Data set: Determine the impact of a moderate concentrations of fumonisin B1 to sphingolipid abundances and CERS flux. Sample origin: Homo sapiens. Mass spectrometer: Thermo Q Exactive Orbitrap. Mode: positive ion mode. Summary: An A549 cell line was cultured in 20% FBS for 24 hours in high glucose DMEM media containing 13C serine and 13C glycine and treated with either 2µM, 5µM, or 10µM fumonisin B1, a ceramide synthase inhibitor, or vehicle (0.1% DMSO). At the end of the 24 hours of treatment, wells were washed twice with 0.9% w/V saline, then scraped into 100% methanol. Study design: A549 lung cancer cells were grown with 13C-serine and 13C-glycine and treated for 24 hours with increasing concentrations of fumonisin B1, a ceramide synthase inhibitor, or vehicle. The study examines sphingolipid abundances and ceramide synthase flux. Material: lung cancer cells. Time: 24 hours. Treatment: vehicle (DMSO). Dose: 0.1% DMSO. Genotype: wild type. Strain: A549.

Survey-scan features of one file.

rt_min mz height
11.29 1434.053 5.4e5
11.29 1571.110 1.5e6
11.29 1537.104 1.0e6
11.29 764.292 6.4e5
11.29 1619.107 5.2e5
11.29 1444.039 4.0e5
11.29 852.551 3.5e5
11.29 677.433 3.1e5
11.29 640.587 2.9e5
11.30 1771.180 7.5e5
11.30 657.235 6.7e5
11.30 1795.179 6.5e5
11.30 1617.094 6.2e5
11.30 1670.132 5.5e5
11.30 799.559 4.3e5
11.30 1594.100 4.2e5
11.30 1568.147 3.8e5
11.31 887.562 2.1e6
11.31 1450.085 1.4e6
11.31 998.289 1.2e6
11.31 802.369 6.4e5
11.31 676.527 6.3e5
11.31 1474.085 5.4e5
11.31 1707.148 5.4e5
11.31 962.042 4.9e5
11.31 1645.127 4.5e5
11.32 688.491 2.5e5
11.33 1499.101 1.9e6
11.33 597.488 1.1e6
11.33 681.577 7.3e5
11.33 1574.121 6.5e5
11.33 1496.138 4.3e5
11.33 341.305 3.8e5
11.33 760.488 2.2e5
11.34 721.459 1.1e6
11.34 1456.889 1.0e6
11.34 1496.093 7.5e5
11.34 1655.133 7.4e5
11.34 702.507 6.4e5
11.34 1531.070 6.0e5
